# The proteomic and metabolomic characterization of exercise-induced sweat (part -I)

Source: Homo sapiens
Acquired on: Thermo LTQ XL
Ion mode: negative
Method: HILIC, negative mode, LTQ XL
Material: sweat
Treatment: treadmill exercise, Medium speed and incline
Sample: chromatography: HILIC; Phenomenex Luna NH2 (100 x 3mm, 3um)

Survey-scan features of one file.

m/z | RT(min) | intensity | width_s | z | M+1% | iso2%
186.793 | 1.14 | 4.1e4 | 2 | - | - | -
187.043 | 1.16 | 1.6e6 | 3 | 1 | 7 | -
188.093 | 1.16 | 1.8e5 | 2 | - | - | -
173.013 | 1.16 | 4.1e5 | 4 | - | - | -
221.013 | 1.17 | 1.5e5 | 2 | - | - | -
215.034 | 1.17 | 1.2e5 | 1 | - | - | -
227.068 | 1.17 | 9.7e5 | 4 | - | - | -
247.043 | 1.17 | 8.5e4 | 2 | - | - | -
199.806 | 1.19 | 1.9e5 | 2 | - | - | -
197.809 | 1.19 | 3.1e5 | 3 | - | - | -
135.031 | 1.19 | 1.3e7 | 5 | 1 | 5 | -
179.057 | 1.19 | 6.7e6 | 2 | 1 | 7 | -
195.812 | 1.19 | 2.8e5 | 2 | - | - | -
187.043 | 1.21 | 2.5e6 | 2 | 1 | 6 | -
186.046 | 1.21 | 5.1e5 | 2 | - | - | -
133.015 | 1.24 | 2.6e5 | 6 | - | - | -
125.002 | 1.25 | 3.0e6 | 9 | - | - | -
126.999 | 1.25 | 9.9e5 | 9 | - | - | -
186.814 | 1.27 | 4.9e4 | 2 | - | - | -
117.020 | 1.28 | 9.4e4 | 3 | - | - | -
123.950 | 1.30 | 6.5e4 | 5 | - | - | -
173.013 | 1.31 | 2.9e5 | 5 | - | - | -
217.050 | 1.31 | 8.7e4 | 3 | - | - | -
175.010 | 1.31 | 7.9e4 | 5 | - | - | -
140.976 | 1.32 | 2.8e5 | 5 | - | - | -
142.973 | 1.32 | 3.1e5 | 5 | - | - | -
125.947 | 1.32 | 1.1e5 | 4 | - | - | -
193.980 | 1.33 | 4.6e4 | 1 | - | - | -
144.971 | 1.33 | 1.0e5 | 2 | - | - | -
164.013 | 1.33 | 6.9e4 | 3 | - | - | -
195.977 | 1.33 | 6.4e4 | 4 | - | - | -
126.981 | 1.33 | 5.0e4 | 4 | - | - | -
108.920 | 1.33 | 4.9e4 | 1 | - | - | -
247.041 | 1.34 | 6.5e4 | 3 | - | - | -
217.030 | 1.36 | 9.9e4 | 3 | - | - | -
187.042 | 1.36 | 5.8e5 | 4 | - | - | -
215.033 | 1.36 | 3.4e5 | 4 | - | - | -
186.046 | 1.36 | 1.6e5 | 3 | - | - | -
128.036 | 1.37 | 4.5e5 | 4 | - | - | -
179.057 | 1.38 | 2.5e5 | 4 | - | - | -
225.062 | 1.38 | 2.3e5 | 2 | - | - | -
117.997 | 1.39 | 4.6e4 | 2 | - | - | -
188.046 | 1.40 | 4.1e4 | 3 | - | - | -
241.120 | 1.40 | 8.6e4 | 4 | - | - | -
277.096 | 1.40 | 4.5e4 | 3 | - | - | -
247.041 | 1.40 | 4.2e4 | 1 | - | - | -
137.010 | 1.41 | 2.7e4 | 2 | - | - | -
214.969 | 1.43 | 3.0e4 | 2 | - | - | -
130.052 | 1.43 | 4.5e4 | 2 | - | - | -
133.015 | 1.45 | 2.0e5 | 11 | - | - | -
160.062 | 1.49 | 6.0e4 | 2 | - | - | -
136.034 | 1.49 | 3.5e4 | 3 | - | - | -
186.820 | 1.50 | 3.1e4 | 2 | - | - | -
247.042 | 1.52 | 3.5e4 | 3 | - | - | -
128.960 | 1.52 | 3.4e4 | 3 | - | - | -
257.070 | 1.56 | 4.0e4 | 4 | - | - | -
129.056 | 1.56 | 3.8e4 | 4 | - | - | -
186.811 | 1.56 | 3.4e4 | 2 | - | - | -
128.960 | 1.58 | 3.5e4 | 2 | - | - | -
227.104 | 1.59 | 2.0e5 | 3 | - | - | -
263.081 | 1.59 | 4.5e4 | 3 | - | - | -
247.041 | 1.66 | 3.4e4 | 5 | - | - | -
128.960 | 1.68 | 2.7e4 | 1 | - | - | -
257.071 | 1.70 | 3.9e4 | 6 | - | - | -
128.960 | 1.71 | 2.6e4 | 1 | - | - | -
157.015 | 1.73 | 5.0e4 | 3 | - | - | -
175.025 | 1.73 | 5.1e5 | 4 | 1 | 8 | -
129.031 | 1.74 | 3.4e4 | 3 | - | - | -
128.960 | 1.74 | 2.8e4 | 1 | - | - | -
186.822 | 1.76 | 3.0e4 | 1 | - | - | -
186.813 | 1.77 | 3.3e4 | 4 | - | - | -
129.056 | 1.79 | 5.1e4 | 40 | - | - | -
137.010 | 1.79 | 3.3e4 | 2 | - | - | -
257.070 | 1.82 | 5.1e4 | 7 | - | - | -
187.043 | 1.82 | 4.6e4 | 3 | - | - | -
190.073 | 1.82 | 3.5e4 | 1 | - | - | -
187.042 | 1.89 | 3.0e4 | 5 | - | - | -
257.072 | 1.90 | 4.9e4 | 1 | - | - | -
247.041 | 1.90 | 4.6e4 | 6 | - | - | -
100.961 | 1.92 | 4.3e4 | 16 | - | - | -
128.960 | 1.93 | 3.3e4 | 12 | - | - | -
186.810 | 1.94 | 3.2e4 | 1 | - | - | -
247.041 | 1.96 | 3.3e4 | 3 | - | - | -
133.015 | 1.96 | 3.7e4 | 4 | - | - | -
145.015 | 1.98 | 5.2e4 | 5 | - | - | -
105.020 | 2.01 | 5.2e4 | 3 | - | - | -
387.115 | 2.08 | 5.1e4 | 4 | - | - | -
193.054 | 2.12 | 3.3e4 | 3 | - | - | -
133.015 | 2.12 | 2.3e4 | 2 | - | - | -
124.008 | 2.18 | 1.8e5 | 5 | - | - | -
128.960 | 2.22 | 2.8e4 | 6 | - | - | -
100.962 | 2.23 | 3.6e4 | 13 | - | - | -
176.057 | 2.23 | 3.4e4 | 3 | - | - | -
121.030 | 2.27 | 2.5e4 | 2 | - | - | -
146.046 | 2.35 | 3.1e5 | 4 | - | - | -
186.811 | 2.36 | 3.4e4 | 1 | - | - | -
128.960 | 2.38 | 3.2e4 | 6 | - | - | -
193.055 | 2.43 | 3.3e4 | 6 | - | - | -
199.073 | 2.44 | 5.5e4 | 5 | - | - | -
167.022 | 2.53 | 1.7e5 | 4 | - | - | -
186.805 | 2.54 | 2.9e4 | 2 | - | - | -
166.015 | 2.54 | 2.3e4 | 2 | - | - | -
128.960 | 2.55 | 3.1e4 | 2 | - | - | -
128.960 | 2.66 | 3.6e4 | 9 | - | - | -
247.042 | 2.71 | 9.8e4 | 6 | - | - | -
249.038 | 2.71 | 5.1e4 | 7 | - | - | -
257.070 | 2.72 | 1.3e5 | 5 | - | - | -
121.030 | 2.72 | 2.3e4 | 1 | - | - | -
193.054 | 2.74 | 7.0e4 | 5 | - | - | -
128.961 | 2.76 | 2.8e4 | 1 | - | - | -
133.015 | 2.76 | 3.0e4 | 3 | - | - | -
340.107 | 2.78 | 1.1e5 | 5 | - | - | -
186.800 | 2.78 | 2.7e4 | 1 | - | - | -
129.039 | 2.83 | 1.8e6 | 7 | 1 | 13 | -
128.053 | 2.83 | 1.5e5 | 2 | - | - | -
186.803 | 2.84 | 5.0e4 | 3 | - | - | -
164.013 | 2.84 | 9.7e4 | 13 | - | - | -
257.079 | 2.85 | 1.4e6 | 6 | - | - | -
175.045 | 2.85 | 9.7e4 | 7 | - | - | -
279.061 | 2.85 | 1.5e5 | 7 | - | - | -
128.036 | 2.87 | 3.5e7 | 7 | - | - | -
174.041 | 2.87 | 1.3e6 | 6 | - | - | -
258.082 | 2.87 | 1.5e5 | 5 | - | - | -
100.962 | 2.88 | 5.8e4 | 11 | - | - | -
134.050 | 2.89 | 6.3e4 | 5 | - | - | -
128.053 | 2.89 | 1.1e5 | 4 | - | - | -
128.014 | 2.89 | 8.6e4 | 6 | - | - | -
128.062 | 2.89 | 5.9e4 | 5 | - | - | -
128.058 | 2.91 | 7.6e4 | 2 | - | - | -
128.019 | 2.91 | 1.0e5 | 1 | - | - | -
196.024 | 2.91 | 7.6e4 | 10 | - | - | -
129.057 | 2.94 | 3.4e4 | 2 | - | - | -
229.084 | 2.95 | 5.3e4 | 4 | - | - | -
130.089 | 2.96 | 2.5e4 | 3 | - | - | -
129.056 | 2.99 | 3.4e4 | 7 | - | - | -
247.041 | 3.01 | 4.8e4 | 6 | - | - | -
193.055 | 3.06 | 3.0e4 | 5 | - | - | -
128.960 | 3.09 | 3.3e4 | 6 | - | - | -
128.960 | 3.21 | 3.6e4 | 10 | - | - | -
154.058 | 3.28 | 8.7e4 | 1 | - | - | -
193.054 | 3.28 | 5.8e4 | 7 | - | - | -
247.042 | 3.30 | 7.2e4 | 9 | - | - | -
257.070 | 3.33 | 9.6e4 | 10 | - | - | -
137.010 | 3.36 | 2.2e4 | 1 | - | - | -
186.801 | 3.36 | 3.5e4 | 2 | - | - | -
247.041 | 3.38 | 4.1e4 | 2 | - | - | -
128.960 | 3.39 | 3.7e4 | 3 | - | - | -
128.960 | 3.46 | 2.9e4 | 2 | - | - | -
186.808 | 3.48 | 3.2e4 | 3 | - | - | -
186.823 | 3.49 | 2.4e4 | 5 | - | - | -
121.030 | 3.53 | 2.6e4 | 1 | - | - | -
186.804 | 3.54 | 3.0e4 | 2 | - | - | -
247.042 | 3.56 | 8.1e4 | 6 | - | - | -
100.961 | 3.57 | 4.3e4 | 23 | - | - | -
195.050 | 3.58 | 3.8e4 | 2 | - | - | -
193.054 | 3.59 | 7.0e4 | 7 | - | - | -
211.066 | 3.59 | 3.1e4 | 1 | - | - | -
257.070 | 3.60 | 1.5e5 | 6 | - | - | -
174.041 | 3.61 | 2.7e4 | 2 | - | - | -
129.039 | 3.65 | 3.1e4 | 4 | - | - | -
214.919 | 3.74 | 3.9e4 | 1 | - | - | -
186.788 | 3.77 | 3.3e4 | 1 | - | - | -
129.056 | 3.82 | 4.2e4 | 30 | - | - | -
186.817 | 3.82 | 3.5e4 | 2 | - | - | -
118.932 | 3.83 | 3.4e4 | 5 | - | - | -
215.068 | 3.84 | 8.7e4 | 4 | - | - | -
172.986 | 3.84 | 3.1e4 | 4 | - | - | -
118.931 | 3.89 | 3.4e4 | 1 | - | - | -
214.919 | 3.91 | 5.2e4 | 16 | - | - | -
296.883 | 3.93 | 2.0e5 | 18 | - | - | -
380.844 | 3.93 | 6.5e4 | 14 | - | - | -
130.958 | 3.93 | 3.2e5 | 21 | - | - | -
128.960 | 3.93 | 4.3e6 | 21 | - | - | -
129.964 | 3.95 | 9.0e4 | 20 | - | - | -
298.881 | 3.95 | 4.6e4 | 15 | - | - | -
172.986 | 3.95 | 3.6e4 | 10 | - | - | -
186.805 | 3.95 | 3.9e4 | 1 | - | - | -
212.922 | 3.96 | 4.3e5 | 19 | - | - | -
186.814 | 3.97 | 3.7e4 | 2 | - | - | -
186.811 | 4.02 | 3.0e4 | 2 | - | - | -
129.056 | 4.03 | 2.6e4 | 3 | - | - | -
264.029 | 4.08 | 6.2e4 | 5 | - | - | -
274.056 | 4.10 | 8.1e4 | 7 | - | - | -
129.056 | 4.17 | 4.2e4 | 14 | - | - | -
257.070 | 4.17 | 2.5e4 | 3 | - | - | -
121.030 | 4.18 | 2.9e4 | 3 | - | - | -
186.795 | 4.24 | 2.8e4 | 1 | - | - | -
257.069 | 4.26 | 2.6e4 | 1 | - | - | -
186.803 | 4.35 | 3.3e4 | 2 | - | - | -
274.056 | 4.35 | 2.3e4 | 2 | - | - | -
257.070 | 4.37 | 3.3e4 | 10 | - | - | -
121.030 | 4.37 | 2.3e4 | 2 | - | - | -
186.806 | 4.38 | 2.9e4 | 3 | - | - | -
121.030 | 4.41 | 2.6e4 | 3 | - | - | -
137.036 | 4.43 | 5.9e4 | 2 | - | - | -
137.036 | 4.45 | 4.4e4 | 7 | - | - | -
257.070 | 4.47 | 3.5e4 | 6 | - | - | -
129.056 | 4.52 | 4.7e4 | 16 | - | - | -
196.948 | 4.56 | 3.6e4 | 3 | - | - | -
186.797 | 4.63 | 2.7e4 | 2 | - | - | -
186.819 | 4.63 | 3.5e4 | 1 | - | - | -
248.961 | 4.64 | 1.0e6 | 12 | - | - | -
384.936 | 4.64 | 2.5e5 | 11 | - | - | -
157.012 | 4.64 | 8.4e4 | 9 | - | - | -
180.974 | 4.65 | 1.7e6 | 13 | 1 | 4 | -
316.949 | 4.66 | 5.3e5 | 11 | - | - | -
520.912 | 4.66 | 7.6e4 | 9 | - | - | -
112.986 | 4.67 | 1.1e7 | 15 | - | - | -
317.951 | 4.67 | 3.6e4 | 3 | - | - | -
452.923 | 4.67 | 1.7e5 | 9 | - | - | -
113.990 | 4.69 | 2.6e5 | 12 | - | - | -
114.990 | 4.70 | 9.7e4 | 9 | - | - | -
249.965 | 4.73 | 5.9e4 | 9 | - | - | -
249.965 | 4.76 | 3.4e4 | 3 | - | - | -
129.057 | 4.79 | 3.6e4 | 2 | - | - | -
137.036 | 4.84 | 3.1e4 | 2 | - | - | -
186.801 | 4.86 | 2.7e4 | 4 | - | - | -
166.015 | 4.92 | 2.5e4 | 3 | - | - | -
186.815 | 4.95 | 2.7e4 | 2 | - | - | -
128.960 | 4.95 | 1.5e5 | 28 | - | - | -
121.030 | 4.98 | 2.8e4 | 3 | - | - | -
186.806 | 5.10 | 2.9e4 | 2 | - | - | -
137.036 | 5.11 | 2.9e4 | 7 | - | - | -
113.989 | 5.18 | 2.6e4 | 4 | - | - | -
186.039 | 5.21 | 3.3e4 | 10 | - | - | -
186.807 | 5.23 | 3.1e4 | 3 | - | - | -
186.786 | 5.24 | 2.4e4 | 2 | - | - | -
137.036 | 5.25 | 4.0e4 | 13 | - | - | -
166.015 | 5.27 | 2.6e4 | 3 | - | - | -
193.055 | 5.30 | 2.3e4 | 3 | - | - | -
186.800 | 5.33 | 3.1e4 | 3 | - | - | -
166.015 | 5.33 | 2.6e4 | 3 | - | - | -
137.010 | 5.40 | 2.7e4 | 2 | - | - | -
118.051 | 5.43 | 3.9e5 | 9 | - | - | -
186.039 | 5.43 | 3.7e4 | 4 | - | - | -
257.070 | 5.43 | 1.6e5 | 5 | - | - | -
129.056 | 5.43 | 4.6e4 | 29 | - | - | -
166.015 | 5.43 | 2.8e4 | 2 | - | - | -
195.050 | 5.44 | 3.3e4 | 3 | - | - | -
123.062 | 5.44 | 1.4e5 | 10 | - | - | -
193.054 | 5.45 | 7.7e4 | 4 | - | - | -
211.065 | 5.45 | 3.4e4 | 2 | - | - | -
166.015 | 5.47 | 3.0e4 | 1 | - | - | -
121.030 | 5.48 | 2.4e4 | 2 | - | - | -
193.054 | 5.51 | 2.8e4 | 1 | - | - | -
121.030 | 5.54 | 3.1e4 | 4 | - | - | -
121.030 | 5.60 | 3.0e4 | 1 | - | - | -
137.036 | 5.62 | 3.3e4 | 9 | - | - | -
166.015 | 5.65 | 2.6e4 | 2 | - | - | -
121.030 | 5.67 | 2.6e4 | 4 | - | - | -
180.973 | 5.68 | 2.5e4 | 2 | - | - | -
137.036 | 5.69 | 3.3e4 | 2 | - | - | -
231.060 | 5.74 | 6.4e4 | 6 | - | - | -
172.023 | 5.75 | 1.8e5 | 7 | - | - | -
257.070 | 5.75 | 4.3e4 | 10 | - | - | -
199.034 | 5.77 | 2.8e4 | 2 | - | - | -
186.805 | 5.77 | 2.6e4 | 1 | - | - | -
137.036 | 5.77 | 3.1e4 | 4 | - | - | -
104.036 | 5.77 | 4.6e6 | 6 | 1 | 3 | -
108.043 | 5.77 | 3.2e5 | 5 | - | - | -
150.041 | 5.77 | 9.1e4 | 5 | - | - | -
113.036 | 5.77 | 3.1e4 | 4 | - | - | -
131.047 | 5.78 | 3.6e5 | 3 | - | - | -
145.063 | 5.81 | 5.8e4 | 3 | - | - | -
257.071 | 5.90 | 7.3e4 | 5 | - | - | -
166.015 | 5.91 | 3.5e4 | 4 | - | - | -
193.054 | 5.93 | 3.3e4 | 2 | - | - | -
180.974 | 5.94 | 2.9e4 | 4 | - | - | -
137.036 | 5.96 | 4.6e4 | 11 | - | - | -
186.812 | 5.98 | 3.4e4 | 2 | - | - | -
166.016 | 6.03 | 2.7e4 | 3 | - | - | -
180.973 | 6.06 | 2.7e4 | 3 | - | - | -
265.094 | 6.08 | 4.0e4 | 3 | - | - | -
129.056 | 6.08 | 4.6e4 | 28 | - | - | -
121.030 | 6.10 | 3.9e4 | 17 | - | - | -
137.036 | 6.11 | 2.6e4 | 2 | - | - | -
108.043 | 6.12 | 2.8e4 | 1 | - | - | -
186.806 | 6.14 | 2.4e4 | 2 | - | - | -
166.015 | 6.16 | 3.2e4 | 5 | - | - | -
174.042 | 6.22 | 3.6e4 | 3 | - | - | -
137.036 | 6.24 | 3.0e4 | 5 | - | - | -
121.030 | 6.27 | 3.1e4 | 6 | - | - | -
174.089 | 6.31 | 3.5e6 | 3 | 1 | 6 | -
131.083 | 6.31 | 2.8e5 | 3 | - | - | -
349.185 | 6.31 | 2.2e5 | 3 | 1 | 12 | -
220.094 | 6.31 | 2.0e5 | 3 | - | - | -
123.062 | 6.32 | 4.5e4 | 4 | - | - | -
242.077 | 6.33 | 5.3e4 | 5 | - | - | -
108.043 | 6.35 | 2.5e4 | 2 | - | - | -
137.036 | 6.39 | 2.6e4 | 1 | - | - | -
166.015 | 6.40 | 2.8e4 | 3 | - | - | -
175.073 | 6.41 | 6.8e4 | 3 | - | - | -
152.060 | 6.46 | 2.1e6 | 2 | - | - | -
146.046 | 6.46 | 1.7e6 | 2 | 1 | 5 | -
128.036 | 6.46 | 1.8e5 | 2 | - | - | -
134.050 | 6.46 | 1.6e5 | 2 | - | - | -
191.020 | 6.46 | 9.1e4 | 2 | - | - | -
151.057 | 6.46 | 9.0e4 | 2 | - | - | -
186.814 | 6.47 | 3.5e4 | 2 | - | - | -
186.797 | 6.49 | 2.9e4 | 2 | - | - | -
191.067 | 6.49 | 4.8e4 | 3 | - | - | -
137.009 | 6.50 | 2.7e4 | 1 | - | - | -
154.063 | 6.53 | 2.0e6 | 5 | 1 | 6 | -
309.132 | 6.53 | 7.5e4 | 3 | - | - | -
318.144 | 6.53 | 5.2e4 | 4 | - | - | -
161.057 | 6.53 | 2.5e4 | 2 | - | - | -
163.074 | 6.54 | 5.9e5 | 5 | - | - | -
222.050 | 6.54 | 3.9e4 | 5 | - | - | -
123.062 | 6.54 | 3.4e4 | 4 | - | - | -
162.070 | 6.56 | 3.7e4 | 2 | - | - | -
186.808 | 6.59 | 3.0e4 | 3 | - | - | -
132.031 | 6.60 | 2.6e6 | 3 | 1 | 5 | -
137.041 | 6.60 | 1.3e6 | 3 | - | - | -
287.052 | 6.60 | 3.2e4 | 2 | - | - | -
136.039 | 6.61 | 3.7e4 | 2 | - | - | -
115.004 | 6.61 | 4.9e4 | 3 | - | - | -
131.047 | 6.65 | 5.3e4 | 2 | - | - | -
123.062 | 6.65 | 2.5e4 | 2 | - | - | -
161.057 | 6.66 | 9.7e4 | 2 | - | - | -
186.806 | 6.66 | 3.0e4 | 1 | - | - | -
186.787 | 6.66 | 2.9e4 | 2 | - | - | -
247.095 | 6.70 | 3.3e4 | 1 | - | - | -
129.056 | 6.72 | 4.2e4 | 20 | - | - | -
194.928 | 6.74 | 7.5e5 | 2 | - | - | -
196.924 | 6.74 | 5.7e4 | 2 | - | - | -
186.803 | 6.74 | 3.2e4 | 2 | - | - | -
164.948 | 6.74 | 3.7e4 | 2 | - | - | -
191.020 | 6.79 | 4.3e4 | 2 | - | - | -
203.068 | 6.82 | 6.1e4 | 2 | - | - | -
233.079 | 6.85 | 5.4e4 | 3 | - | - | -
166.015 | 6.86 | 3.2e4 | 10 | - | - | -
163.074 | 6.95 | 2.8e4 | 5 | - | - | -
121.030 | 6.99 | 4.2e4 | 62 | - | - | -
123.062 | 6.99 | 2.8e4 | 6 | - | - | -
186.822 | 7.00 | 2.2e4 | 3 | - | - | -
186.818 | 7.05 | 2.8e4 | 2 | - | - | -
137.037 | 7.07 | 2.4e4 | 1 | - | - | -
186.799 | 7.07 | 2.5e4 | 2 | - | - | -
186.807 | 7.14 | 2.2e4 | 2 | - | - | -
137.010 | 7.18 | 2.4e4 | 3 | - | - | -
182.109 | 7.20 | 2.9e4 | 1 | - | - | -
173.105 | 7.20 | 1.2e6 | 3 | - | - | -
219.110 | 7.20 | 5.9e5 | 3 | - | - | -
183.113 | 7.21 | 6.4e5 | 3 | - | - | -
174.109 | 7.21 | 8.8e4 | 2 | - | - | -
229.119 | 7.22 | 3.4e5 | 3 | - | - | -
220.114 | 7.22 | 4.9e4 | 2 | - | - | -
247.031 | 7.22 | 3.7e5 | 3 | - | - | -
124.020 | 7.23 | 2.8e4 | 2 | - | - | -
186.811 | 7.27 | 3.3e4 | 2 | - | - | -
154.063 | 7.27 | 2.5e4 | 1 | - | - | -
225.100 | 7.28 | 5.0e4 | 3 | - | - | -
123.062 | 7.30 | 2.2e4 | 2 | - | - | -
108.043 | 7.31 | 2.4e4 | 2 | - | - | -
136.052 | 7.35 | 2.4e4 | 3 | - | - | -
241.095 | 7.36 | 7.5e4 | 6 | - | - | -
153.114 | 7.38 | 2.5e4 | 2 | - | - | -
166.015 | 7.39 | 3.8e4 | 3 | - | - | -
195.050 | 7.40 | 2.3e4 | 2 | - | - | -
283.105 | 7.44 | 9.0e4 | 3 | - | - | -
154.063 | 7.44 | 6.4e4 | 8 | - | - | -
131.083 | 7.44 | 3.6e4 | 3 | - | - | -
186.806 | 7.45 | 2.7e4 | 2 | - | - | -
106.042 | 7.47 | 3.1e5 | 21 | - | - | -
109.041 | 7.47 | 2.4e4 | 6 | - | - | -
211.084 | 7.53 | 7.6e4 | 3 | - | - | -
136.053 | 7.54 | 2.5e4 | 3 | - | - | -
154.063 | 7.55 | 2.9e4 | 2 | - | - | -
166.015 | 7.55 | 2.2e4 | 3 | - | - | -
135.031 | 7.57 | 4.3e4 | 12 | - | - | -
123.062 | 7.60 | 2.8e4 | 2 | - | - | -
186.805 | 7.64 | 2.7e4 | 2 | - | - | -
166.015 | 7.68 | 3.0e4 | 2 | - | - | -
166.015 | 7.85 | 2.7e4 | 2 | - | - | -
135.030 | 7.95 | 4.1e4 | 17 | - | - | -
128.036 | 7.99 | 3.9e4 | 7 | - | - | -
109.041 | 8.01 | 2.2e4 | 2 | - | - | -
136.053 | 8.05 | 2.3e4 | 3 | - | - | -
109.041 | 8.09 | 2.7e4 | 2 | - | - | -
128.036 | 8.11 | 3.0e4 | 5 | - | - | -
135.030 | 8.12 | 3.0e4 | 9 | - | - | -
158.979 | 8.13 | 3.7e5 | 9 | 1 | 13 | 20
114.989 | 8.13 | 5.4e4 | 5 | - | - | -
166.016 | 8.14 | 2.7e4 | 4 | - | - | -
166.015 | 8.21 | 2.6e4 | 2 | - | - | -
186.819 | 8.21 | 2.4e4 | 2 | - | - | -
186.820 | 8.24 | 2.5e4 | 2 | - | - | -
135.030 | 8.30 | 3.4e4 | 5 | - | - | -
166.015 | 8.33 | 2.4e4 | 2 | - | - | -
137.010 | 8.33 | 2.4e4 | 2 | - | - | -
129.056 | 8.35 | 4.3e4 | 48 | - | - | -
128.960 | 8.38 | 5.5e4 | 9 | - | - | -
186.807 | 8.44 | 2.4e4 | 1 | - | - | -
166.015 | 8.45 | 2.3e4 | 2 | - | - | -
128.036 | 8.47 | 3.1e4 | 24 | - | - | -
158.979 | 8.49 | 3.0e4 | 3 | - | - | -
109.041 | 8.49 | 2.3e4 | 3 | - | - | -
135.030 | 8.56 | 4.0e4 | 24 | - | - | -
166.015 | 8.56 | 2.4e4 | 2 | - | - | -
186.792 | 8.59 | 2.6e4 | 3 | - | - | -
